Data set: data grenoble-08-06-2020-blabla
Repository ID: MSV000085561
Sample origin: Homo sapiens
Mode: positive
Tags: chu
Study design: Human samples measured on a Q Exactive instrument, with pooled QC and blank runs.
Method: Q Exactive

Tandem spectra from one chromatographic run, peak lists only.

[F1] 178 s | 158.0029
53.0393 -> I=3; 55.9351 -> I=7; 70.9423 -> I=3; 78.9975 -> I=11; 84.0450 -> I=4; 95.0495 -> I=3; 97.0080 -> I=42; 106.9922 -> I=24; 111.9685 -> I=5; 112.0759 -> I=6; 112.1123 -> I=4; 125.0026 -> I=100; 128.9506 -> I=4; 129.9790 -> I=4; 130.0650 -> I=3; 135.9454 -> I=3; 146.9608 -> I=5; 153.9557 -> I=3

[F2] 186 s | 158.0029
53.0394 -> I=3; 55.9352 -> I=12; 70.0659 -> I=3; 70.9425 -> I=3; 78.9976 -> I=9; 84.0449 -> I=4; 97.0080 -> I=41; 106.9922 -> I=23; 111.9686 -> I=3; 112.0758 -> I=5; 112.1123 -> I=3; 125.0026 -> I=100; 128.9510 -> I=4; 129.9789 -> I=3; 135.9447 -> I=3; 140.0704 -> I=2; 146.9612 -> I=7; 153.9560 -> I=5

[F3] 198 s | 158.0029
53.0393 -> I=3; 55.9352 -> I=10; 70.9424 -> I=3; 78.9975 -> I=10; 84.0449 -> I=4; 88.9527 -> I=3; 97.0080 -> I=41; 106.9922 -> I=24; 111.9687 -> I=4; 112.0760 -> I=6; 112.1123 -> I=5; 125.0025 -> I=100; 125.9610 -> I=3; 128.9504 -> I=5; 129.9790 -> I=4; 130.0649 -> I=3; 146.9610 -> I=8; 153.9557 -> I=4

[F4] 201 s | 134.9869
55.9352 -> I=16; 60.9873 -> I=2; 71.9299 -> I=2; 72.9377 -> I=8; 78.9976 -> I=12; 79.0548 -> I=5; 90.9482 -> I=5; 93.0702 -> I=5; 97.0080 -> I=100; 106.9921 -> I=5; 107.0494 -> I=6; 107.0858 -> I=3; 107.9508 -> I=3; 108.9587 -> I=2; 125.0026 -> I=24; 125.9612 -> I=4

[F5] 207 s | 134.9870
55.9352 -> I=15; 72.9378 -> I=8; 78.9976 -> I=11; 79.0549 -> I=5; 89.9404 -> I=2; 90.9483 -> I=6; 93.0702 -> I=3; 97.0081 -> I=100; 106.9923 -> I=6; 107.0492 -> I=5; 107.0856 -> I=4; 107.9510 -> I=3; 125.0026 -> I=28; 125.9611 -> I=7

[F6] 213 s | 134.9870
55.9352 -> I=16; 60.9872 -> I=3; 72.9378 -> I=9; 78.9976 -> I=12; 79.0548 -> I=5; 89.9404 -> I=2; 90.9482 -> I=6; 93.0702 -> I=4; 97.0080 -> I=100; 106.9923 -> I=5; 107.0495 -> I=4; 107.0856 -> I=4; 107.9508 -> I=3; 108.9584 -> I=2; 125.0026 -> I=26; 125.9611 -> I=6

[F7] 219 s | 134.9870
55.9352 -> I=16; 60.9873 -> I=3; 72.9378 -> I=8; 78.9976 -> I=16; 79.0547 -> I=4; 90.9482 -> I=6; 93.0703 -> I=4; 97.0081 -> I=100; 106.9922 -> I=7; 107.0495 -> I=6; 107.0860 -> I=3; 107.9506 -> I=3; 108.9587 -> I=3; 125.0026 -> I=28; 125.9611 -> I=6

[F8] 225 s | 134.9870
55.9352 -> I=16; 71.9300 -> I=2; 72.9378 -> I=7; 78.9976 -> I=11; 79.0549 -> I=5; 89.9402 -> I=2; 90.9482 -> I=6; 93.0706 -> I=3; 97.0080 -> I=100; 106.9923 -> I=5; 107.0493 -> I=5; 107.0857 -> I=3; 107.9506 -> I=2; 108.9584 -> I=2; 125.0026 -> I=27; 125.9608 -> I=6

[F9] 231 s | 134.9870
55.9352 -> I=16; 72.9378 -> I=8; 78.9976 -> I=12; 79.0549 -> I=5; 90.9482 -> I=6; 93.0703 -> I=5; 97.0080 -> I=100; 106.9923 -> I=6; 107.0493 -> I=5; 107.0855 -> I=4; 107.9509 -> I=3; 125.0026 -> I=26; 125.9612 -> I=7

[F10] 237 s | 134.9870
55.9352 -> I=17; 60.9873 -> I=3; 71.9299 -> I=3; 72.9378 -> I=7; 78.9977 -> I=12; 79.0548 -> I=5; 90.9482 -> I=6; 93.0705 -> I=4; 97.0080 -> I=100; 106.9922 -> I=5; 107.0495 -> I=5; 107.0859 -> I=4; 107.9510 -> I=4; 108.9584 -> I=3; 125.0026 -> I=29; 125.9613 -> I=5

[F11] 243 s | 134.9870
55.9352 -> I=15; 60.9874 -> I=3; 72.9378 -> I=8; 78.9976 -> I=12; 79.0548 -> I=4; 89.9404 -> I=3; 90.9481 -> I=5; 93.0704 -> I=4; 97.0080 -> I=100; 106.9920 -> I=5; 107.0493 -> I=5; 107.0859 -> I=2; 107.9508 -> I=2; 108.9588 -> I=2; 125.0026 -> I=26; 125.9610 -> I=6

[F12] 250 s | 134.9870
55.9352 -> I=19; 60.9873 -> I=3; 72.9378 -> I=8; 78.9976 -> I=13; 79.0548 -> I=5; 89.9403 -> I=3; 90.9482 -> I=7; 93.0703 -> I=4; 97.0081 -> I=100; 106.9923 -> I=6; 107.0495 -> I=5; 107.0860 -> I=3; 107.9508 -> I=3; 108.9587 -> I=3; 125.0027 -> I=28; 125.9611 -> I=7

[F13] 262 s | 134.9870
55.9352 -> I=19; 60.9872 -> I=2; 71.9300 -> I=2; 72.9378 -> I=9; 78.9976 -> I=12; 79.0548 -> I=4; 89.9405 -> I=3; 90.9483 -> I=7; 93.0703 -> I=5; 97.0080 -> I=100; 106.9922 -> I=5; 107.0496 -> I=3; 107.0858 -> I=3; 107.9507 -> I=3; 108.9586 -> I=3; 125.0026 -> I=27; 125.9610 -> I=6

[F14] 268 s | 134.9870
55.9352 -> I=24; 60.9873 -> I=2; 71.9300 -> I=3; 72.9378 -> I=10; 78.9976 -> I=13; 79.0547 -> I=4; 89.9404 -> I=3; 90.9482 -> I=8; 93.0702 -> I=3; 97.0080 -> I=100; 106.9922 -> I=5; 107.0493 -> I=5; 107.0859 -> I=3; 107.9506 -> I=5; 108.9585 -> I=3; 123.9455 -> I=2; 125.0026 -> I=24; 125.9610 -> I=8

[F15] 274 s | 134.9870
55.9352 -> I=18; 60.9872 -> I=3; 72.9378 -> I=7; 78.9976 -> I=12; 79.0549 -> I=4; 89.9403 -> I=2; 90.9482 -> I=7; 93.0705 -> I=4; 97.0080 -> I=100; 106.9921 -> I=6; 107.0493 -> I=4; 107.0858 -> I=4; 107.9508 -> I=2; 108.9587 -> I=2; 125.0026 -> I=28; 125.9612 -> I=5

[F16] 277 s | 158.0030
55.9352 -> I=4; 78.9976 -> I=11; 97.0080 -> I=42; 106.9922 -> I=24; 125.0026 -> I=100; 128.9508 -> I=2; 146.9611 -> I=3; 158.0029 -> I=2

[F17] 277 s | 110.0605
65.0395 -> I=3; 77.9993 -> I=7; 82.0658 -> I=6; 87.0046 -> I=100; 88.0047 -> I=5; 92.0502 -> I=3; 96.0098 -> I=16; 97.0101 -> I=4; 105.0036 -> I=2; 110.0604 -> I=53

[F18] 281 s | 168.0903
103.0545 -> I=5; 105.0612 -> I=2; 120.0809 -> I=100; 121.0843 -> I=26; 122.0877 -> I=72; 133.0554 -> I=4; 151.0646 -> I=2; 168.0916 -> I=7

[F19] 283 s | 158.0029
55.9352 -> I=3; 78.9976 -> I=10; 97.0080 -> I=39; 106.9922 -> I=25; 112.1123 -> I=4; 125.0026 -> I=100; 148.0181 -> I=3

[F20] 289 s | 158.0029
55.9352 -> I=3; 70.0658 -> I=5; 78.9976 -> I=12; 97.0081 -> I=41; 106.9923 -> I=25; 112.0760 -> I=4; 125.0027 -> I=100; 146.9616 -> I=2; 148.0184 -> I=4

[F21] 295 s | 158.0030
55.9352 -> I=2; 78.9976 -> I=11; 97.0080 -> I=39; 106.9923 -> I=26; 112.0760 -> I=5; 123.0300 -> I=3; 125.0027 -> I=100; 148.0182 -> I=4

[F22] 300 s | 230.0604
55.0550 -> I=13; 78.9975 -> I=6; 97.0081 -> I=31; 106.9922 -> I=9; 125.0026 -> I=25; 126.0914 -> I=6; 130.0078 -> I=5; 148.0184 -> I=13; 151.0544 -> I=5; 161.0388 -> I=33; 171.0227 -> I=7; 179.0493 -> I=66; 185.1283 -> I=7; 189.0337 -> I=100; 207.0442 -> I=65; 212.0498 -> I=5; 225.0548 -> I=19; 230.0608 -> I=5

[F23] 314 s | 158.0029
78.9976 -> I=10; 97.0080 -> I=40; 97.0652 -> I=2; 106.9922 -> I=26; 112.0759 -> I=2; 112.1122 -> I=2; 120.0237 -> I=3; 125.0026 -> I=100; 130.0079 -> I=2; 148.0183 -> I=8

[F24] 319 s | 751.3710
86.0972 -> I=3; 151.0752 -> I=18; 165.0911 -> I=3; 174.0674 -> I=4; 184.0728 -> I=3; 189.0907 -> I=13; 206.1174 -> I=70; 296.1396 -> I=3; 327.1597 -> I=5; 358.2007 -> I=100; 748.9562 -> I=3

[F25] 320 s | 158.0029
78.9976 -> I=11; 97.0081 -> I=41; 106.9923 -> I=25; 112.0759 -> I=2; 112.1124 -> I=3; 120.0238 -> I=3; 125.0027 -> I=100; 130.0081 -> I=4; 148.0185 -> I=8

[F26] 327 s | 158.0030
55.9352 -> I=2; 78.9976 -> I=10; 97.0080 -> I=41; 106.9923 -> I=24; 112.0760 -> I=2; 112.1123 -> I=3; 120.0238 -> I=3; 125.0026 -> I=100; 130.0081 -> I=3; 148.0184 -> I=9

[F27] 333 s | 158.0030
55.9351 -> I=2; 78.9976 -> I=10; 97.0080 -> I=42; 106.9922 -> I=25; 112.0759 -> I=2; 112.1124 -> I=3; 120.0238 -> I=3; 125.0026 -> I=100; 130.0078 -> I=4; 148.0183 -> I=11

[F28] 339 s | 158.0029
78.9976 -> I=11; 97.0080 -> I=41; 106.9923 -> I=25; 112.0758 -> I=2; 112.1124 -> I=3; 120.0237 -> I=4; 125.0026 -> I=100; 130.0080 -> I=4; 148.0184 -> I=10; 158.0031 -> I=2

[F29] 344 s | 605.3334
55.0550 -> I=2; 85.0290 -> I=3; 136.0757 -> I=9; 164.0704 -> I=13; 194.1174 -> I=12; 211.1229 -> I=4; 225.1384 -> I=4; 283.1438 -> I=3; 285.1231 -> I=3; 312.2525 -> I=2; 357.1803 -> I=96; 371.1742 -> I=3; 463.2202 -> I=4; 480.2471 -> I=4; 605.3298 -> I=100

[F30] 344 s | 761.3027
60.0815 -> I=9; 71.0736 -> I=4; 86.0970 -> I=38; 98.9845 -> I=4; 124.9999 -> I=26; 184.0732 -> I=100; 185.0767 -> I=6; 225.1020 -> I=6; 227.1176 -> I=6; 239.1176 -> I=3; 241.1332 -> I=7; 267.1122 -> I=6; 282.1108 -> I=3; 285.1228 -> I=10; 287.1392 -> I=3; 299.1390 -> I=10; 585.2709 -> I=3; 761.3010 -> I=60

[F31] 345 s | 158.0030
78.9977 -> I=11; 97.0081 -> I=39; 106.9923 -> I=25; 112.1123 -> I=3; 120.0238 -> I=4; 125.0027 -> I=100; 130.0080 -> I=4; 148.0184 -> I=12

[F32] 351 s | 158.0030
78.9976 -> I=9; 97.0080 -> I=39; 106.9922 -> I=23; 112.1123 -> I=3; 120.0236 -> I=4; 125.0026 -> I=100; 130.0078 -> I=4; 148.0184 -> I=11

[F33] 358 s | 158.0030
78.9976 -> I=11; 97.0080 -> I=39; 106.9922 -> I=23; 112.1124 -> I=3; 120.0237 -> I=3; 125.0026 -> I=100; 130.0079 -> I=4; 148.0184 -> I=10

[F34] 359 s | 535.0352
68.0500 -> I=4; 73.0109 -> I=3; 96.9506 -> I=9; 142.0686 -> I=5; 144.0845 -> I=4; 183.9512 -> I=13; 188.0742 -> I=18; 201.9620 -> I=12; 238.0636 -> I=2; 278.9874 -> I=4; 293.9575 -> I=6; 301.9809 -> I=9; 302.9879 -> I=59; 319.9889 -> I=3; 347.9660 -> I=4; 348.9756 -> I=16; 478.0935 -> I=2; 535.0347 -> I=100

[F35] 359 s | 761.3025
60.0816 -> I=8; 71.0737 -> I=4; 86.0970 -> I=36; 98.9844 -> I=3; 104.1073 -> I=2; 124.9999 -> I=24; 184.0733 -> I=100; 185.0767 -> I=6; 227.1180 -> I=2; 241.1332 -> I=3; 267.1121 -> I=2; 285.1229 -> I=3; 761.3016 -> I=18

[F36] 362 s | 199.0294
55.9351 -> I=4; 74.0970 -> I=17; 78.9975 -> I=9; 97.0080 -> I=23; 100.0761 -> I=4; 106.9922 -> I=35; 125.0026 -> I=100; 128.9507 -> I=5; 130.0078 -> I=4; 135.9455 -> I=2; 146.9610 -> I=4; 148.0183 -> I=9; 158.0027 -> I=36; 158.9613 -> I=2; 176.0132 -> I=34

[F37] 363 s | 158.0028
78.9976 -> I=11; 97.0080 -> I=40; 106.9922 -> I=25; 112.1121 -> I=3; 120.0238 -> I=4; 125.0026 -> I=100; 130.0078 -> I=4; 148.0183 -> I=12

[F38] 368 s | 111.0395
55.0549 -> I=4; 56.9656 -> I=3; 57.9355 -> I=2; 68.0502 -> I=8; 77.0134 -> I=3; 78.9995 -> I=5; 82.0532 -> I=4; 83.0497 -> I=2; 83.0609 -> I=10; 87.0046 -> I=34; 88.0047 -> I=98; 93.0702 -> I=4; 96.0099 -> I=4; 97.0100 -> I=100; 98.0076 -> I=3; 99.0140 -> I=12; 100.0117 -> I=6; 106.0151 -> I=10

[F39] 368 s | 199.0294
55.9351 -> I=2; 74.0971 -> I=15; 78.9976 -> I=9; 97.0080 -> I=22; 100.0761 -> I=5; 106.9922 -> I=36; 125.0026 -> I=100; 128.9508 -> I=4; 130.0080 -> I=5; 146.9615 -> I=3; 148.0184 -> I=9; 158.0027 -> I=40; 176.0133 -> I=37

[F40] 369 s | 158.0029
78.9976 -> I=12; 97.0080 -> I=43; 106.9922 -> I=26; 112.1122 -> I=3; 120.0236 -> I=4; 125.0026 -> I=100; 130.0079 -> I=5; 148.0183 -> I=11

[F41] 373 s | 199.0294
55.0550 -> I=2; 55.9351 -> I=3; 74.0971 -> I=16; 78.9976 -> I=8; 83.0860 -> I=4; 97.0081 -> I=19; 100.0762 -> I=5; 106.9923 -> I=38; 125.0027 -> I=100; 128.9507 -> I=3; 130.0080 -> I=5; 146.9614 -> I=4; 148.0183 -> I=11; 158.0028 -> I=47; 158.9612 -> I=3; 163.1483 -> I=3; 176.0134 -> I=40; 199.0285 -> I=3

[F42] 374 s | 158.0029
78.9976 -> I=12; 97.0080 -> I=40; 106.9923 -> I=26; 112.1121 -> I=2; 120.0238 -> I=3; 125.0026 -> I=100; 130.0079 -> I=4; 148.0185 -> I=12

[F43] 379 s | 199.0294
55.9352 -> I=3; 74.0971 -> I=15; 78.9976 -> I=9; 97.0080 -> I=23; 100.0762 -> I=5; 106.9923 -> I=40; 125.0026 -> I=100; 128.9508 -> I=5; 130.0079 -> I=4; 146.9611 -> I=4; 148.0185 -> I=9; 158.0028 -> I=44; 158.9611 -> I=2; 176.0134 -> I=36

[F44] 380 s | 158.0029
78.9976 -> I=11; 97.0080 -> I=42; 106.9922 -> I=25; 112.1123 -> I=2; 120.0236 -> I=4; 125.0026 -> I=100; 130.0079 -> I=5; 148.0184 -> I=13

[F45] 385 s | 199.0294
55.9351 -> I=2; 74.0971 -> I=14; 78.9976 -> I=9; 97.0080 -> I=20; 100.0760 -> I=4; 106.9922 -> I=37; 125.0026 -> I=100; 128.9507 -> I=4; 130.0080 -> I=3; 146.9613 -> I=5; 148.0183 -> I=8; 158.0027 -> I=45; 158.9613 -> I=2; 176.0133 -> I=38

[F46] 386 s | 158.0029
78.9976 -> I=11; 97.0080 -> I=43; 106.9922 -> I=25; 112.1124 -> I=3; 120.0236 -> I=4; 125.0026 -> I=100; 130.0080 -> I=5; 148.0184 -> I=13

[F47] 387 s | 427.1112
171.0228 -> I=8; 187.0190 -> I=16; 193.1230 -> I=6; 215.0129 -> I=67; 217.0291 -> I=15; 239.0489 -> I=9; 241.0652 -> I=6; 243.0441 -> I=9; 255.0442 -> I=6; 257.0599 -> I=51; 259.0764 -> I=9; 281.0977 -> I=7; 283.1122 -> I=13; 299.1066 -> I=44; 301.1223 -> I=51; 363.0683 -> I=15; 386.0844 -> I=26; 404.0948 -> I=100

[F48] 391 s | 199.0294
55.9352 -> I=3; 74.0971 -> I=17; 78.9976 -> I=11; 97.0081 -> I=20; 100.0761 -> I=4; 106.9923 -> I=39; 125.0027 -> I=100; 128.9509 -> I=5; 130.0080 -> I=5; 146.9613 -> I=5; 148.0183 -> I=8; 158.0028 -> I=43; 158.9612 -> I=2; 176.0134 -> I=36; 176.9720 -> I=2

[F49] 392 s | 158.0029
78.9976 -> I=11; 97.0080 -> I=42; 106.9922 -> I=24; 112.0756 -> I=3; 112.1122 -> I=5; 120.0236 -> I=4; 125.0026 -> I=100; 130.0079 -> I=5; 148.0183 -> I=12; 158.0028 -> I=2

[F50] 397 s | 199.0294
55.9352 -> I=2; 74.0971 -> I=17; 78.9976 -> I=8; 97.0080 -> I=23; 100.0761 -> I=4; 106.9922 -> I=35; 125.0026 -> I=100; 128.9507 -> I=4; 130.0080 -> I=5; 146.9612 -> I=5; 148.0183 -> I=9; 158.0027 -> I=42; 158.9610 -> I=2; 176.0133 -> I=37; 199.0284 -> I=3

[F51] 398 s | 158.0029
78.9976 -> I=12; 97.0080 -> I=44; 106.9922 -> I=25; 112.1123 -> I=2; 120.0237 -> I=5; 125.0026 -> I=100; 130.0079 -> I=5; 148.0183 -> I=13

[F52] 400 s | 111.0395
55.0549 -> I=3; 57.9356 -> I=2; 68.0503 -> I=7; 77.9992 -> I=2; 78.9996 -> I=3; 82.0530 -> I=3; 83.0498 -> I=3; 83.0609 -> I=7; 87.0045 -> I=31; 88.0047 -> I=100; 96.0096 -> I=5; 97.0100 -> I=77; 99.0135 -> I=7; 100.0115 -> I=4; 106.0151 -> I=9

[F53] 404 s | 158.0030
78.9976 -> I=11; 97.0081 -> I=43; 106.9923 -> I=25; 112.1124 -> I=2; 120.0238 -> I=4; 125.0027 -> I=100; 130.0079 -> I=5; 148.0184 -> I=13; 158.0028 -> I=2

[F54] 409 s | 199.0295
55.9352 -> I=3; 74.0970 -> I=15; 78.9976 -> I=11; 97.0080 -> I=22; 100.0761 -> I=4; 106.9922 -> I=43; 125.0026 -> I=100; 128.9509 -> I=5; 130.0079 -> I=4; 135.9454 -> I=2; 146.9613 -> I=4; 148.0183 -> I=9; 158.0027 -> I=49; 158.9611 -> I=2; 176.0133 -> I=40; 199.0293 -> I=3

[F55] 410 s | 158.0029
78.9976 -> I=11; 97.0081 -> I=40; 106.9923 -> I=25; 120.0237 -> I=4; 125.0027 -> I=100; 130.0079 -> I=5; 148.0184 -> I=12; 158.0029 -> I=2

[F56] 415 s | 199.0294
55.9352 -> I=3; 74.0971 -> I=13; 78.9976 -> I=10; 97.0080 -> I=23; 100.0759 -> I=4; 106.9922 -> I=45; 125.0026 -> I=100; 128.9507 -> I=5; 130.0078 -> I=4; 146.9613 -> I=5; 148.0183 -> I=9; 158.0027 -> I=46; 158.9608 -> I=2; 176.0133 -> I=35; 199.0286 -> I=2

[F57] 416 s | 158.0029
78.9976 -> I=11; 97.0080 -> I=43; 106.9923 -> I=25; 120.0237 -> I=4; 125.0027 -> I=100; 130.0080 -> I=5; 148.0184 -> I=14; 158.0031 -> I=2

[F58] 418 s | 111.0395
68.0500 -> I=5; 77.9992 -> I=3; 78.9995 -> I=5; 82.0532 -> I=3; 83.0610 -> I=8; 87.0046 -> I=40; 88.0047 -> I=100; 89.0024 -> I=6; 96.0096 -> I=5; 96.9493 -> I=8; 97.0100 -> I=90; 98.0074 -> I=2; 99.0141 -> I=10; 100.0117 -> I=6; 106.0150 -> I=5

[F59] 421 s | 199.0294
55.9350 -> I=3; 74.0970 -> I=14; 78.9976 -> I=9; 97.0080 -> I=21; 100.0762 -> I=3; 106.9922 -> I=39; 125.0026 -> I=100; 128.9509 -> I=4; 130.0081 -> I=5; 146.9614 -> I=3; 148.0184 -> I=10; 158.0027 -> I=46; 176.0132 -> I=34

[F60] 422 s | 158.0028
78.9976 -> I=10; 97.0080 -> I=44; 106.9922 -> I=25; 112.1123 -> I=3; 120.0237 -> I=4; 125.0026 -> I=100; 130.0079 -> I=4; 148.0184 -> I=14; 158.0031 -> I=2

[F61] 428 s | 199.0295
55.9352 -> I=3; 74.0971 -> I=17; 78.9976 -> I=9; 83.0862 -> I=2; 97.0080 -> I=22; 100.0761 -> I=4; 106.9922 -> I=40; 125.0026 -> I=100; 128.9507 -> I=5; 130.0078 -> I=5; 146.9612 -> I=4; 148.0184 -> I=9; 158.0028 -> I=47; 158.9612 -> I=2; 176.0133 -> I=37; 199.0292 -> I=2

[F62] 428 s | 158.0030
78.9976 -> I=11; 97.0080 -> I=42; 106.9922 -> I=25; 112.1124 -> I=2; 120.0237 -> I=4; 125.0026 -> I=100; 130.0079 -> I=5; 148.0184 -> I=13; 158.0031 -> I=2

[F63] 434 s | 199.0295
55.9352 -> I=8; 74.0971 -> I=14; 78.9976 -> I=10; 88.9690 -> I=3; 97.0081 -> I=22; 100.0761 -> I=3; 106.9923 -> I=43; 125.0027 -> I=100; 128.9509 -> I=19; 130.0080 -> I=5; 135.9454 -> I=6; 146.9613 -> I=16; 148.0184 -> I=8; 153.9557 -> I=5; 158.0028 -> I=48; 158.9613 -> I=10; 176.0134 -> I=35; 176.9716 -> I=8

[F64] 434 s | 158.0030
55.9352 -> I=3; 78.9976 -> I=11; 97.0081 -> I=40; 106.9923 -> I=26; 112.1123 -> I=2; 120.0237 -> I=4; 125.0027 -> I=100; 130.0079 -> I=4; 146.9614 -> I=2; 148.0184 -> I=13; 158.0031 -> I=2

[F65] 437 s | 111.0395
55.0550 -> I=3; 56.9656 -> I=2; 68.0502 -> I=4; 69.0756 -> I=2; 77.9995 -> I=4; 78.9995 -> I=6; 83.0609 -> I=5; 87.0046 -> I=52; 88.0048 -> I=100; 90.0091 -> I=3; 90.9484 -> I=2; 96.0099 -> I=7; 97.0100 -> I=86; 99.0146 -> I=9; 100.0119 -> I=6; 106.0153 -> I=7

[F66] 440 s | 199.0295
55.9352 -> I=3; 74.0971 -> I=12; 78.9977 -> I=9; 97.0081 -> I=21; 100.0762 -> I=4; 106.9923 -> I=43; 125.0027 -> I=100; 128.9506 -> I=6; 130.0080 -> I=5; 146.9612 -> I=4; 148.0183 -> I=9; 158.0028 -> I=47; 158.9612 -> I=2; 176.0134 -> I=39

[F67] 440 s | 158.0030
55.9352 -> I=2; 78.9976 -> I=10; 97.0081 -> I=39; 106.9923 -> I=24; 112.1123 -> I=2; 120.0237 -> I=5; 125.0027 -> I=100; 130.0080 -> I=5; 148.0184 -> I=14; 158.0029 -> I=2

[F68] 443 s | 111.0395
55.0550 -> I=3; 56.9656 -> I=2; 68.0502 -> I=5; 77.9992 -> I=3; 78.9998 -> I=3; 82.0531 -> I=2; 83.0609 -> I=4; 87.0046 -> I=53; 88.0047 -> I=100; 89.0025 -> I=4; 96.0098 -> I=7; 97.0099 -> I=80; 98.0075 -> I=3; 99.0137 -> I=13; 100.0115 -> I=4; 106.0151 -> I=9

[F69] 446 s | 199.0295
55.9352 -> I=4; 74.0971 -> I=13; 78.9977 -> I=12; 97.0081 -> I=20; 100.0762 -> I=4; 106.9923 -> I=48; 125.0027 -> I=100; 128.9510 -> I=6; 130.0080 -> I=6; 135.9458 -> I=3; 146.9611 -> I=5; 148.0184 -> I=10; 158.0028 -> I=45; 158.9610 -> I=3; 176.0134 -> I=36; 199.0294 -> I=3

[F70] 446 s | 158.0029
78.9976 -> I=10; 97.0081 -> I=40; 106.9923 -> I=24; 112.1122 -> I=2; 120.0237 -> I=4; 125.0027 -> I=100; 130.0081 -> I=5; 148.0184 -> I=14; 158.0026 -> I=2

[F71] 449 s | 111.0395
68.0502 -> I=2; 77.9994 -> I=3; 78.9993 -> I=6; 83.0610 -> I=2; 87.0046 -> I=29; 88.0048 -> I=100; 89.0026 -> I=2; 96.0097 -> I=5; 97.0100 -> I=90; 99.0136 -> I=7; 100.0113 -> I=4; 106.0154 -> I=5

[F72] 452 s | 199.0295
55.9352 -> I=3; 74.0971 -> I=13; 78.9977 -> I=10; 97.0081 -> I=21; 100.0760 -> I=4; 106.9923 -> I=41; 125.0027 -> I=100; 128.9508 -> I=5; 130.0079 -> I=5; 146.9612 -> I=5; 148.0184 -> I=8; 158.0028 -> I=46; 176.0133 -> I=36

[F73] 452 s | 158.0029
55.9352 -> I=2; 78.9977 -> I=10; 97.0081 -> I=38; 106.9923 -> I=25; 112.1124 -> I=2; 120.0238 -> I=4; 125.0027 -> I=100; 130.0080 -> I=5; 148.0184 -> I=13

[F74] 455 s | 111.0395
68.0502 -> I=3; 72.9378 -> I=3; 77.9994 -> I=6; 78.9996 -> I=5; 82.0534 -> I=2; 83.0609 -> I=5; 87.0046 -> I=61; 88.0047 -> I=100; 90.0087 -> I=3; 90.9482 -> I=2; 96.0099 -> I=9; 96.9468 -> I=3; 96.9522 -> I=2; 97.0100 -> I=97; 99.0136 -> I=17; 106.0154 -> I=9
